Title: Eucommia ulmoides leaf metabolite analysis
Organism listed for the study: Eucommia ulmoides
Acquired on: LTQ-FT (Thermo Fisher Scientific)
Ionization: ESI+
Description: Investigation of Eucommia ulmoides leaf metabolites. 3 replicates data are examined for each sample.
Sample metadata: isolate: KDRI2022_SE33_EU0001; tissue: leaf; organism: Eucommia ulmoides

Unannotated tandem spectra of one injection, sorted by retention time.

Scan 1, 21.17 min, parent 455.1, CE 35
197.0:7 275.1:100 293.1:9 437.2:53

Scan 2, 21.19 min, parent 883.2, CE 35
275.2:9 287.1:20 289.2:8 407.1:43 409.1:16 413.2:14 419.1:12 425.1:51 427.1:18 437.1:18 449.2:17 467.0:17 533.1:10 551.1:17 557.2:10 575.1:18 577.1:12 579.0:27 592.9:100 595.0:14 605.1:8 697.1:13 713.1:25 715.1:20 731.2:21 757.0:9 839.1:10 865.1:10

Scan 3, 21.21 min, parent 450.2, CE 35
145.1:7 175.1:34 187.1:4 193.1:28 205.0:8 217.1:9 229.1:5 235.1:44 247.1:7 252.8:32 259.0:4 265.1:9 295.0:11 300.8:10 303.2:64 304.2:100 413.7:5 414.7:27

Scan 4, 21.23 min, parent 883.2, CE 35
275.2:8 287.2:19 289.1:8 407.2:45 409.1:16 413.1:12 419.2:12 425.0:48 427.1:14 437.2:13 449.1:14 467.1:13 533.1:10 551.1:13 557.1:9 575.1:15 576.9:12 579.1:25 589.0:8 593.0:100 595.0:16 697.1:11 713.0:22 715.2:18 731.0:19 756.9:9 839.2:8 865.0:8

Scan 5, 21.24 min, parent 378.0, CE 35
310.0:100

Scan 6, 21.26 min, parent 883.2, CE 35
275.2:11 287.1:18 305.1:9 407.1:47 409.2:18 413.1:13 419.1:11 425.1:55 427.1:18 437.1:18 449.1:16 467.1:15 533.2:10 551.0:17 557.2:13 575.0:18 577.1:10 579.0:32 587.1:10 593.0:100 595.0:13 697.2:13 713.1:28 715.1:22 731.1:17 756.9:9 839.1:9 865.1:8

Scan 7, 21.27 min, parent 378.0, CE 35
310.0:100

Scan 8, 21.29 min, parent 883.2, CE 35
275.2:10 287.1:23 289.1:9 407.1:52 409.1:19 413.1:14 419.1:12 425.0:53 427.1:16 437.1:20 449.2:18 467.1:15 533.2:11 551.0:12 557.1:10 575.1:17 577.0:9 579.0:31 587.0:9 592.9:100 594.9:18 697.1:15 713.1:27 715.1:20 721.1:9 731.0:22 839.2:13 865.1:9

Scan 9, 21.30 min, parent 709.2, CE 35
294.2:7 295.1:29 296.2:4 337.3:5 338.2:28 355.2:6 356.2:5 407.2:3 457.3:4 499.2:14 517.0:6 529.2:31 531.3:4 535.7:4 547.2:100 577.1:3 611.3:4 621.2:3 627.2:4 647.2:12 663.2:6 691.1:34

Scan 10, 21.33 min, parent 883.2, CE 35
275.1:11 287.1:21 289.0:9 407.1:46 409.2:18 413.2:11 419.1:12 425.1:49 427.1:21 437.1:15 449.1:15 467.1:15 533.1:9 551.0:14 557.1:13 575.1:18 577.0:13 579.0:25 592.9:100 595.0:21 677.1:9 697.2:13 713.1:26 715.1:21 721.2:9 731.0:25 839.3:12 865.0:9

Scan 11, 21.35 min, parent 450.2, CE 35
147.1:10 175.1:92 193.0:84 235.1:100 252.1:11 252.8:67 397.0:5 413.4:4 414.6:61

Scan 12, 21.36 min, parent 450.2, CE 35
147.1:10 175.1:98 193.0:85 235.1:100 252.1:10 252.8:67 397.1:4 414.6:62

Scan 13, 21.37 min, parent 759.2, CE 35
289.1:19 303.1:56 345.1:12 391.2:4 399.2:5 427.2:7 435.1:9 447.1:9 465.1:100 469.1:19 473.2:4 561.2:4 578.9:21 587.1:4 589.1:6 597.0:30 600.3:5 601.3:6 602.4:4 606.9:11 609.0:5 618.2:8 627.0:87 633.3:4 676.2:5 713.1:9 739.8:9 741.2:24

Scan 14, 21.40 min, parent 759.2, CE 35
289.1:11 303.0:49 345.2:10 369.2:8 435.2:12 447.2:9 459.2:4 465.0:100 469.1:19 489.2:4 500.8:4 507.1:5 561.1:5 579.0:14 589.0:6 596.6:6 597.2:27 601.3:5 606.9:5 616.0:7 618.2:4 619.2:4 627.0:72 661.4:6 677.9:4 713.1:10 715.2:5 741.2:25

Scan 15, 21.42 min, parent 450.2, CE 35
147.1:10 175.1:98 193.0:89 235.0:100 252.1:11 252.8:70 397.0:4 413.8:13 414.6:54

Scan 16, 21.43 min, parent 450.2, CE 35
147.1:9 175.1:99 193.1:86 235.1:100 252.2:13 252.8:65 397.0:4 413.9:8 414.6:55

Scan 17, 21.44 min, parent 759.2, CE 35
289.2:14 303.2:61 345.1:5 369.1:3 399.1:4 417.0:4 426.9:3 435.0:13 465.1:100 469.0:19 470.2:4 473.3:4 542.9:4 558.1:4 561.1:4 579.0:8 596.8:24 601.2:5 602.2:4 607.1:7 609.0:3 615.7:4 618.2:5 619.2:4 627.0:73 713.2:6 740.2:8 741.2:14

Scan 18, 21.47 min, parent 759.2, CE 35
289.1:9 303.1:50 345.1:5 369.2:5 417.0:4 435.1:10 447.1:4 465.1:100 469.1:11 473.3:7 513.1:3 558.2:4 579.0:9 596.3:3 597.0:21 601.2:3 602.2:5 613.3:5 618.3:7 626.9:72 740.3:6 741.2:12

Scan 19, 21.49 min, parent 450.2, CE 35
147.1:9 175.1:92 193.1:85 235.1:100 252.1:14 252.9:65 396.8:4 413.6:7 414.7:56

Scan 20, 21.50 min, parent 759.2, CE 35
289.2:5 303.1:48 345.0:6 369.1:4 417.2:3 435.1:10 447.1:5 465.1:100 469.0:4 558.2:9 561.3:4 579.1:6 597.1:22 601.2:4 607.0:4 618.3:5 626.9:68 740.5:4 741.2:9

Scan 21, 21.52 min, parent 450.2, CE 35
147.0:8 175.1:94 193.1:86 235.0:100 252.2:13 252.9:68 397.0:4 413.8:6 414.6:54

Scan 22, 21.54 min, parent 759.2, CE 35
289.2:3 303.1:46 345.2:9 369.1:6 399.2:4 435.0:7 447.0:4 465.0:100 558.1:6 578.9:4 597.1:20 601.2:5 618.2:4 627.0:65 740.4:5 741.3:8

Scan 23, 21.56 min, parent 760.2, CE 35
303.2:26 356.7:23 381.1:18 391.1:22 418.8:17 426.8:17 436.3:19 465.2:34 466.0:52 476.1:16 553.7:18 558.0:26 559.3:57 578.7:17 579.3:34 580.6:21 587.8:30 598.1:100 603.3:16 620.9:20 628.1:77 637.6:34 654.2:18 679.2:22 716.3:27 724.2:17 741.9:85 748.1:45

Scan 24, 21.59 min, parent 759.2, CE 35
303.1:56 345.1:9 399.0:7 435.1:8 447.2:4 465.1:100 558.0:10 565.8:4 574.2:3 578.4:4 579.2:6 596.4:5 597.2:15 600.3:4 601.2:9 602.2:4 607.2:7 618.3:7 627.0:67 661.4:8 668.6:5 677.7:4 682.0:8 682.9:5 714.5:7 723.1:4 740.1:4 741.2:11

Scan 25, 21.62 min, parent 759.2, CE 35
281.2:6 303.1:56 345.0:9 369.0:9 399.1:9 465.1:100 470.3:6 529.9:8 556.5:7 558.1:15 574.3:7 584.7:10 596.3:6 597.1:31 600.4:10 601.1:12 606.9:14 613.5:8 618.2:25 619.2:6 627.0:73 661.2:10 682.6:9 712.9:10 714.0:22 740.3:8 741.2:39 750.0:7

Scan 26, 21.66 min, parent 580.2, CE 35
247.1:31 248.1:14 259.1:11 260.2:7 271.1:12 272.2:8 275.0:13 276.0:8 287.0:7 288.2:6 289.0:23 290.1:15 291.1:51 292.1:35 301.0:24 302.1:17 303.1:9 304.2:6 409.1:57 410.1:84 411.2:11 412.1:13 427.1:85 428.0:100 436.2:5 440.1:6 454.1:5 562.1:8

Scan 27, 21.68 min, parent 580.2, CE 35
247.1:33 248.1:12 259.1:10 260.2:5 271.1:9 272.1:7 275.1:14 276.2:6 283.1:5 287.1:6 288.3:5 289.1:24 290.2:14 291.1:55 292.1:27 301.1:28 302.1:16 303.2:11 304.2:5 409.1:65 410.1:70 411.1:12 412.2:13 427.1:100 428.1:89 435.1:5 454.3:5 562.0:6

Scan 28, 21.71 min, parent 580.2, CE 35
247.1:29 248.2:13 259.1:8 260.1:7 271.1:11 272.1:9 275.1:12 276.2:9 287.2:7 288.3:6 289.1:25 290.1:19 291.1:48 292.2:39 301.0:26 302.1:20 303.1:10 304.2:8 409.1:52 410.1:85 411.2:12 412.2:14 427.1:83 428.1:100 436.2:5 440.0:5 454.0:5 562.1:8

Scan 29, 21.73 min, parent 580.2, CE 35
247.1:31 248.1:16 259.1:9 260.1:5 271.1:12 272.1:9 275.1:13 276.1:8 283.1:5 287.1:6 288.1:6 289.1:25 290.1:18 291.1:51 292.2:34 301.1:27 302.1:16 303.2:11 304.2:9 409.1:65 410.1:81 411.2:14 412.2:14 427.0:99 428.0:100 439.1:5 454.1:5 562.0:7

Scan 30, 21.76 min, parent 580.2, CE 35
247.1:28 248.1:14 259.1:10 260.2:5 271.1:10 272.1:10 275.1:12 276.1:8 283.1:4 287.1:6 288.2:5 289.1:24 290.1:15 291.1:48 292.2:34 301.1:25 302.1:15 303.1:9 304.1:7 409.1:55 410.1:79 411.1:12 412.1:15 427.1:80 428.1:100 440.1:5 454.0:5 562.1:8
